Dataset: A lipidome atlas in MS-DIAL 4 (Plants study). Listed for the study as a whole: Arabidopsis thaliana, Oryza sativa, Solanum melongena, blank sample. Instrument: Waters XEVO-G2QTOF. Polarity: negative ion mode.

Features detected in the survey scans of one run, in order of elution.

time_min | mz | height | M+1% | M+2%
2.48 | 740.4712 | 2.7e2 | - | -
2.48 | 320.7220 | 2.4e2 | - | -
2.49 | 592.3317 | 2.5e2 | - | -
2.49 | 637.4127 | 5.8e2 | - | -
2.50 | 576.3538 | 4.7e2 | - | -
2.50 | 691.4342 | 5.5e2 | - | -
2.50 | 124.0555 | 4.3e2 | - | -
2.51 | 123.0569 | 6.0e2 | - | -
2.51 | 125.0355 | 2.4e2 | - | -
2.51 | 747.4721 | 4.8e2 | - | -
2.51 | 852.5322 | 2.8e2 | - | -
2.52 | 219.8458 | 6.8e2 | - | -
2.52 | 136.0510 | 3.4e2 | - | -
2.52 | 669.4510 | 3.8e2 | - | -
2.53 | 221.8402 | 4.9e2 | - | -
2.53 | 195.8097 | 3.8e2 | - | -
2.53 | 847.5054 | 2.6e2 | - | -
2.54 | 867.5082 | 2.4e2 | - | -
2.55 | 637.3854 | 7.2e2 | - | -
2.55 | 653.4182 | 6.9e2 | - | -
2.55 | 662.4364 | 6.1e2 | - | -
2.55 | 101.9323 | 4.8e2 | - | -
2.55 | 134.0378 | 3.7e2 | - | -
2.55 | 663.4232 | 3.5e2 | - | -
2.55 | 692.4270 | 2.8e2 | - | -
2.56 | 851.5244 | 6.0e2 | - | -
2.56 | 1137.9879 | 5.8e2 | - | -
2.56 | 638.3916 | 5.2e2 | - | -
2.56 | 144.8842 | 2.7e2 | - | -
2.57 | 1137.6626 | 7.6e2 | - | -
2.57 | 1137.3123 | 3.7e2 | 85 | -
2.57 | 136.0504 | 3.1e2 | - | -
2.57 | 872.5401 | 3.1e2 | - | -
2.57 | 150.0689 | 3.0e2 | - | -
2.57 | 1153.6583 | 3.9e2 | - | -
2.57 | 846.5102 | 3.3e2 | - | -
2.57 | 106.0392 | 3.0e2 | - | -
2.58 | 669.4550 | 5.1e2 | - | -
2.58 | 691.4304 | 4.9e2 | - | -
2.58 | 102.9326 | 3.6e2 | - | -
2.58 | 253.2186 | 6.5e2 | - | -
2.58 | 744.3408 | 2.7e2 | - | -
2.58 | 1138.6553 | 2.8e2 | - | -
2.59 | 634.4105 | 7.7e2 | - | -
2.59 | 762.2508 | 3.0e2 | - | -
2.59 | 144.8805 | 2.4e2 | - | -
2.59 | 663.4214 | 4.1e2 | - | -
2.59 | 868.5370 | 3.2e2 | - | -
2.60 | 123.0587 | 3.6e2 | - | -
2.60 | 197.8124 | 3.1e2 | - | -
2.60 | 671.4626 | 5.3e2 | - | -
2.61 | 124.0496 | 3.2e2 | - | -
2.61 | 197.8093 | 4.7e2 | - | -
2.62 | 634.4007 | 4.6e2 | - | -
2.62 | 351.0731 | 3.7e2 | - | -
2.63 | 695.4714 | 7.5e2 | - | -
2.63 | 672.4694 | 4.8e2 | - | -
2.63 | 853.5309 | 2.8e2 | - | -
2.63 | 146.9306 | 2.6e2 | - | -
2.63 | 148.0534 | 2.9e2 | - | -
2.63 | 858.4920 | 2.7e2 | - | -
2.63 | 981.4937 | 2.6e2 | - | -
2.63 | 115.9229 | 2.6e2 | - | -
2.63 | 867.5184 | 6.7e2 | - | -
2.63 | 315.8376 | 2.5e2 | - | -
2.64 | 357.8827 | 3.6e2 | - | -
2.64 | 297.8730 | 3.4e2 | - | -
2.64 | 150.0644 | 3.0e2 | - | -
2.64 | 263.8930 | 2.9e2 | - | -
2.64 | 134.8967 | 2.7e2 | - | -
2.65 | 868.5100 | 5.0e2 | - | -
2.65 | 199.8091 | 3.9e2 | - | -
2.65 | 669.4418 | 2.9e2 | - | -
2.65 | 223.8368 | 2.5e2 | - | -
2.65 | 195.8104 | 7.1e2 | - | -
2.65 | 841.4901 | 5.7e2 | - | -
2.65 | 821.5031 | 3.0e2 | - | -
2.65 | 786.4703 | 2.8e2 | - | -
2.65 | 123.0565 | 2.6e2 | - | -
2.66 | 387.3112 | 3.8e2 | - | -
2.66 | 853.4824 | 3.8e2 | - | -
2.66 | 797.4478 | 5.8e2 | - | -
2.66 | 694.4594 | 3.1e2 | - | -
2.66 | 843.4908 | 2.5e2 | - | -
2.66 | 257.8208 | 7.8e2 | - | -
2.66 | 671.4657 | 5.9e2 | - | -
2.66 | 124.0522 | 4.9e2 | - | -
2.66 | 852.5219 | 4.8e2 | - | -
2.67 | 221.8431 | 6.7e2 | - | -
2.67 | 259.8187 | 3.8e2 | - | -
2.67 | 857.4865 | 2.6e2 | - | -
2.67 | 351.0781 | 4.0e2 | - | -
2.67 | 353.0900 | 2.9e2 | - | -
2.67 | 156.9833 | 2.5e2 | - | -
2.68 | 380.1608 | 6.2e2 | - | -
2.68 | 427.1600 | 3.8e2 | - | -
2.68 | 150.0681 | 3.3e2 | - | -
2.68 | 643.4076 | 2.7e2 | - | -
2.69 | 442.0721 | 5.2e2 | - | -
2.69 | 777.4932 | 4.8e2 | - | -
2.69 | 921.4630 | 4.7e2 | - | -
2.69 | 795.4449 | 3.7e2 | - | -
2.69 | 440.0744 | 3.2e2 | - | -
2.70 | 799.4640 | 6.4e2 | - | -
2.70 | 661.3961 | 5.5e2 | - | -
2.70 | 938.4842 | 3.3e2 | - | -
2.70 | 777.4811 | 3.2e2 | - | -
2.71 | 904.5572 | 6.4e2 | - | -
2.71 | 424.1620 | 2.9e2 | - | -
2.72 | 805.4706 | 6.4e2 | - | -
2.72 | 636.3991 | 3.8e2 | - | -
2.72 | 231.9274 | 3.0e2 | - | -
2.72 | 841.4755 | 2.8e2 | - | -
2.73 | 995.5687 | 4.8e2 | 45 | -
2.73 | 253.2196 | 4.3e2 | - | -
2.73 | 637.3937 | 3.6e2 | - | -
2.73 | 941.6164 | 3.3e2 | - | -
2.73 | 905.5655 | 4.8e2 | - | -
2.73 | 762.2610 | 3.5e2 | - | -
2.73 | 121.0393 | 2.8e2 | - | -
2.73 | 635.3905 | 6.2e2 | - | -
2.73 | 1015.5733 | 5.1e2 | 61 | -
2.73 | 946.1261 | 2.5e2 | 81 | -
2.74 | 1003.5280 | 7.4e2 | - | -
2.74 | 197.8050 | 4.3e2 | - | -
2.74 | 187.9407 | 2.7e2 | - | -
2.75 | 849.5134 | 4.8e2 | - | -
2.75 | 1003.5461 | 7.7e2 | 63 | -
2.75 | 819.5338 | 4.5e2 | - | -
2.76 | 824.4967 | 5.9e2 | - | -
2.76 | 1065.5380 | 5.6e2 | - | -
2.76 | 951.5659 | 4.2e2 | - | -
2.76 | 840.4872 | 3.2e2 | - | -
2.76 | 921.4651 | 2.8e2 | - | -
2.76 | 144.9227 | 7.2e2 | - | -
2.76 | 848.5320 | 3.1e2 | - | -
2.77 | 816.4988 | 6.4e2 | - | -
2.77 | 1014.5795 | 5.6e2 | - | -
2.77 | 124.0528 | 3.4e2 | - | -
2.77 | 851.4999 | 2.6e2 | - | -
2.77 | 106.0405 | 4.3e2 | - | -
2.78 | 874.5480 | 5.3e2 | - | -
2.78 | 824.4826 | 4.8e2 | - | -
2.78 | 669.4491 | 3.8e2 | - | -
2.78 | 817.5213 | 3.6e2 | - | -
2.78 | 102.9318 | 3.0e2 | - | -
2.78 | 1066.5345 | 3.0e2 | - | -
2.78 | 829.4982 | 2.6e2 | - | -
2.79 | 257.8190 | 6.4e2 | - | -
2.79 | 874.5414 | 3.1e2 | - | -
2.79 | 902.5642 | 4.6e2 | - | -
2.79 | 200.8589 | 2.7e2 | - | -
2.79 | 930.5718 | 2.6e2 | - | -
2.79 | 847.4967 | 4.8e2 | - | -
2.79 | 136.0503 | 4.0e2 | - | -
2.79 | 259.8155 | 2.7e2 | - | -
2.80 | 197.8121 | 4.6e2 | - | -
2.80 | 299.8674 | 4.4e2 | - | -
2.80 | 465.3013 | 3.8e2 | - | -
2.80 | 319.7688 | 3.4e2 | - | -
2.81 | 870.5473 | 5.4e2 | - | -
2.81 | 849.4961 | 3.3e2 | - | -
2.81 | 970.5320 | 3.0e2 | - | -
2.81 | 829.4758 | 2.7e2 | - | -
2.82 | 159.9767 | 4.9e2 | - | -
2.82 | 903.5824 | 2.9e2 | - | -
2.82 | 848.4952 | 3.1e2 | - | -
2.82 | 773.4688 | 2.7e2 | - | -
2.82 | 197.8076 | 5.6e2 | - | -
2.82 | 823.4897 | 4.4e2 | - | -
2.83 | 842.5218 | 7.8e2 | 48 | -
2.83 | 123.0589 | 2.7e2 | - | -
2.83 | 255.8247 | 6.8e2 | - | -
2.83 | 757.4629 | 4.1e2 | - | -
2.83 | 259.8197 | 3.5e2 | - | -
2.83 | 758.4760 | 3.3e2 | - | -
2.84 | 832.5129 | 3.4e2 | - | -
2.84 | 903.5695 | 2.8e2 | - | -
2.84 | 919.5804 | 4.7e2 | - | -
2.84 | 134.8960 | 2.7e2 | - | -
2.85 | 844.5303 | 3.5e2 | - | -
2.85 | 797.4662 | 3.4e2 | - | -
2.85 | 835.5202 | 3.0e2 | - | -
2.85 | 562.3894 | 4.4e2 | - | -
2.85 | 645.4124 | 3.5e2 | - | -
2.85 | 353.0833 | 3.1e2 | - | -
2.86 | 809.5114 | 4.3e2 | - | -
2.86 | 782.4895 | 4.3e2 | - | -
2.86 | 123.0553 | 3.4e2 | - | -
2.86 | 833.5054 | 3.0e2 | - | -
2.86 | 297.8736 | 2.9e2 | - | -
2.87 | 786.4858 | 2.6e2 | - | -
2.87 | 834.5207 | 2.4e2 | - | -
2.87 | 664.4602 | 3.1e2 | - | -
2.87 | 830.5161 | 6.6e2 | - | -
2.87 | 844.5369 | 2.7e2 | - | -
2.89 | 195.8111 | 4.7e2 | - | -
2.89 | 810.5067 | 2.9e2 | - | -
2.89 | 299.8677 | 2.5e2 | - | -
2.89 | 257.8214 | 7.7e2 | - | -
2.89 | 695.4683 | 5.3e2 | - | -
2.89 | 116.9301 | 3.3e2 | - | -
2.89 | 808.5094 | 6.1e2 | - | -
2.89 | 858.5422 | 2.8e2 | - | -
2.89 | 124.0533 | 2.5e2 | - | -
2.89 | 200.8626 | 2.5e2 | - | -
2.90 | 672.4667 | 4.2e2 | - | -
2.90 | 669.4546 | 3.9e2 | - | -
2.90 | 160.9743 | 3.5e2 | - | -
2.90 | 809.5206 | 5.8e2 | - | -
2.90 | 906.5628 | 3.0e2 | - | -
2.90 | 136.0539 | 2.8e2 | - | -
2.91 | 759.4743 | 4.7e2 | - | -
2.91 | 476.0861 | 4.2e2 | - | -
2.91 | 797.4690 | 3.9e2 | 38 | -
2.91 | 156.9817 | 3.4e2 | - | -
2.91 | 127.0504 | 2.8e2 | - | -
2.91 | 150.0642 | 2.6e2 | - | -
2.92 | 257.8188 | 7.4e2 | - | -
2.92 | 997.5778 | 6.2e2 | - | -
2.92 | 594.3977 | 5.9e2 | - | -
2.92 | 403.1657 | 5.6e2 | - | -
2.92 | 376.1313 | 3.6e2 | - | -
2.92 | 187.9442 | 3.3e2 | - | -
2.92 | 613.4035 | 2.9e2 | - | -
2.92 | 123.0575 | 2.8e2 | - | -
2.92 | 615.3881 | 2.6e2 | - | -
2.92 | 695.4739 | 7.4e2 | - | -
2.92 | 671.4684 | 6.7e2 | - | -
2.92 | 400.1633 | 4.4e2 | - | -
2.92 | 478.0876 | 3.7e2 | - | -
2.92 | 595.4082 | 2.9e2 | - | -
2.92 | 102.9308 | 2.6e2 | - | -
2.93 | 159.9742 | 5.4e2 | - | -
2.93 | 384.1670 | 5.0e2 | - | -
2.93 | 116.9266 | 2.7e2 | - | -
2.94 | 200.8587 | 3.6e2 | - | -
2.94 | 137.0097 | 3.0e2 | - | -
2.94 | 351.0760 | 4.2e2 | - | -
2.94 | 672.4766 | 3.7e2 | - | -
2.94 | 693.4521 | 3.6e2 | - | -
2.94 | 134.0359 | 2.6e2 | - | -
2.95 | 144.8806 | 3.7e2 | - | -
2.95 | 831.5098 | 2.5e2 | - | -
2.95 | 775.4924 | 4.2e2 | - | -
2.95 | 199.8083 | 2.6e2 | - | -
2.95 | 187.9418 | 2.6e2 | - | -
2.97 | 774.4980 | 5.5e2 | - | -
2.97 | 1597.3565 | 5.5e2 | 113 | -
2.97 | 219.8462 | 5.3e2 | - | -
2.97 | 1596.8344 | 3.7e2 | - | -
2.97 | 849.5275 | 3.6e2 | - | -
2.97 | 998.5821 | 2.5e2 | - | -
2.98 | 923.4625 | 5.6e2 | - | -
2.98 | 697.4760 | 3.4e2 | - | -
2.98 | 142.8834 | 2.6e2 | - | -
2.98 | 903.4915 | 8.1e2 | 87 | -
2.98 | 110.0340 | 6.6e2 | - | -
2.98 | 159.9759 | 5.3e2 | - | -
2.98 | 831.4975 | 4.7e2 | - | -
2.99 | 834.5126 | 6.7e2 | - | -
3.00 | 787.5027 | 5.5e2 | 72 | -
3.00 | 757.4693 | 2.9e2 | - | -
3.01 | 789.5212 | 7.2e2 | - | -
3.01 | 823.4854 | 5.9e2 | - | -
3.01 | 887.4977 | 5.8e2 | - | -
3.01 | 947.4866 | 5.5e2 | - | -
3.01 | 856.5341 | 3.8e2 | - | -
3.01 | 904.5420 | 3.5e2 | - | -
3.01 | 195.8064 | 3.4e2 | - | -
3.01 | 847.5467 | 2.6e2 | - | -
3.02 | 101.9327 | 8.2e2 | - | -
3.02 | 942.5018 | 3.5e2 | - | -
3.02 | 400.1509 | 3.1e2 | - | -
3.02 | 102.9350 | 2.7e2 | - | -
3.02 | 824.4882 | 5.3e2 | - | -
3.02 | 948.4988 | 5.3e2 | - | -
3.02 | 410.1830 | 4.9e2 | - | -
3.02 | 381.1760 | 4.3e2 | - | -
3.02 | 921.5982 | 4.1e2 | - | -
3.02 | 838.5334 | 5.1e2 | - | -
3.02 | 136.0508 | 4.9e2 | - | -
3.02 | 856.5469 | 3.1e2 | - | -
3.02 | 351.0738 | 2.6e2 | - | -
3.03 | 595.3746 | 3.8e2 | - | -
3.03 | 808.5088 | 3.0e2 | - | -
3.03 | 920.5879 | 4.3e2 | - | -
3.04 | 255.8214 | 7.3e2 | - | -
3.04 | 197.8083 | 6.9e2 | - | -
3.04 | 912.5392 | 3.1e2 | - | -
3.04 | 107.0263 | 2.9e2 | - | -
3.04 | 697.4864 | 3.5e2 | - | -
3.05 | 833.5189 | 4.6e2 | - | -
3.05 | 669.4479 | 4.0e2 | - | -
3.05 | 199.8057 | 2.7e2 | - | -
3.05 | 898.5850 | 5.2e2 | - | -
3.05 | 932.5875 | 2.6e2 | - | -
3.05 | 693.4567 | 4.4e2 | - | -
3.05 | 696.4722 | 3.2e2 | - | -
3.06 | 930.6158 | 3.8e2 | - | -
3.06 | 759.4834 | 3.7e2 | - | -
3.06 | 113.0324 | 3.1e2 | - | -
3.06 | 200.8609 | 3.0e2 | - | -
3.07 | 884.5641 | 5.2e2 | - | -
3.07 | 106.0393 | 4.9e2 | - | -
3.07 | 672.4816 | 3.7e2 | - | -
3.07 | 156.9820 | 2.9e2 | - | -
3.07 | 134.8911 | 2.5e2 | - | -
3.08 | 840.5318 | 2.7e2 | - | -
3.08 | 671.4643 | 6.9e2 | - | -
3.08 | 695.4639 | 4.5e2 | - | -
3.08 | 148.0471 | 2.6e2 | - | -
3.09 | 926.5486 | 4.5e2 | - | -
3.09 | 123.0558 | 4.1e2 | - | -
3.09 | 116.9272 | 3.4e2 | - | -
3.09 | 853.5279 | 2.8e2 | - | -
3.10 | 916.5191 | 3.7e2 | - | -
3.10 | 195.8132 | 3.6e2 | - | -
3.10 | 981.5559 | 2.6e2 | - | -
3.11 | 956.5274 | 5.5e2 | - | -
3.11 | 823.4791 | 5.2e2 | 46 | -
3.11 | 806.5436 | 2.6e2 | - | -
3.11 | 958.4986 | 5.0e2 | - | -
3.11 | 901.5568 | 2.8e2 | - | -
3.11 | 110.0338 | 2.7e2 | - | -
3.11 | 839.4795 | 2.6e2 | - | -
3.11 | 200.8546 | 2.4e2 | - | -
3.12 | 824.5448 | 6.5e2 | - | -
3.12 | 927.5486 | 6.2e2 | - | -
3.12 | 669.4494 | 5.3e2 | - | -
3.12 | 1040.5070 | 3.1e2 | - | -
3.13 | 371.3128 | 6.6e2 | - | -
3.13 | 844.5402 | 6.6e2 | - | -
3.13 | 908.5844 | 4.4e2 | - | -
3.13 | 884.5779 | 3.8e2 | - | -
3.13 | 822.5272 | 3.1e2 | - | -
3.13 | 307.2640 | 2.6e2 | - | -
3.14 | 124.0506 | 4.9e2 | - | -
3.15 | 219.8465 | 6.0e2 | - | -
3.15 | 195.8083 | 4.8e2 | - | -
3.15 | 947.6180 | 2.9e2 | - | -
3.15 | 824.5630 | 5.4e2 | - | -
3.15 | 134.0358 | 2.6e2 | - | -
3.15 | 812.5363 | 7.5e2 | - | -
3.15 | 801.4975 | 6.9e2 | 39 | -
3.15 | 828.5082 | 6.7e2 | - | -
3.15 | 854.5418 | 5.7e2 | - | -
3.15 | 585.3807 | 5.0e2 | 41 | -
3.15 | 926.5125 | 4.6e2 | - | -
3.15 | 770.5032 | 2.8e2 | - | -
3.15 | 697.4810 | 2.7e2 | - | -
3.16 | 788.5184 | 7.3e2 | - | -
3.16 | 825.4995 | 5.5e2 | - | -
3.16 | 838.5332 | 5.3e2 | 61 | -
3.16 | 854.5321 | 4.6e2 | - | -
3.16 | 918.5163 | 3.5e2 | - | -
3.16 | 137.0086 | 2.9e2 | - | -
3.17 | 734.4800 | 7.1e2 | - | -
3.17 | 116.9292 | 3.0e2 | - | -
3.17 | 905.5078 | 2.6e2 | - | -
3.17 | 127.0528 | 2.4e2 | - | -
3.19 | 922.6029 | 7.4e2 | - | -
3.19 | 951.5222 | 3.7e2 | - | -
3.19 | 142.8825 | 3.5e2 | - | -
3.19 | 129.9369 | 3.2e2 | - | -
3.20 | 874.5815 | 6.0e2 | - | -
3.20 | 1193.8563 | 4.2e2 | - | -
3.20 | 1183.8287 | 4.2e2 | - | -
3.20 | 829.5213 | 3.2e2 | - | -
3.21 | 144.8825 | 3.2e2 | - | -
3.21 | 697.4636 | 2.8e2 | - | -
3.22 | 159.9804 | 4.7e2 | - | -
3.22 | 669.4668 | 2.7e2 | - | -
3.23 | 257.8164 | 3.6e2 | - | -
3.24 | 846.5620 | 2.6e2 | - | -
3.25 | 195.8100 | 4.9e2 | - | -
3.25 | 485.2844 | 3.1e2 | - | -
3.25 | 322.7160 | 3.1e2 | - | -
3.27 | 195.8142 | 6.6e2 | - | -
3.28 | 199.8054 | 3.0e2 | - | -
3.31 | 825.4918 | 8.1e2 | - | -
3.31 | 739.4613 | 3.6e2 | - | -
3.32 | 1025.4852 | 5.7e2 | 82 | -
3.32 | 860.5678 | 5.4e2 | - | -
3.32 | 997.5586 | 5.3e2 | - | -
3.32 | 1055.4918 | 3.2e2 | - | -
3.32 | 624.4152 | 2.5e2 | - | -
3.33 | 860.5866 | 6.5e2 | - | -
3.33 | 831.5106 | 5.0e2 | - | -
3.35 | 665.4219 | 6.9e2 | - | -
3.35 | 130.0387 | 2.9e2 | - | -
3.36 | 927.5137 | 2.8e2 | - | -
3.37 | 872.5731 | 7.0e2 | - | -
3.37 | 123.0555 | 4.0e2 | - | -
3.37 | 634.4404 | 2.8e2 | - | -
3.37 | 415.3396 | 2.7e2 | - | -
3.37 | 695.4750 | 5.6e2 | - | -
3.37 | 383.1914 | 4.1e2 | - | -
3.37 | 351.0770 | 2.7e2 | - | -
3.37 | 320.7183 | 2.4e2 | - | -
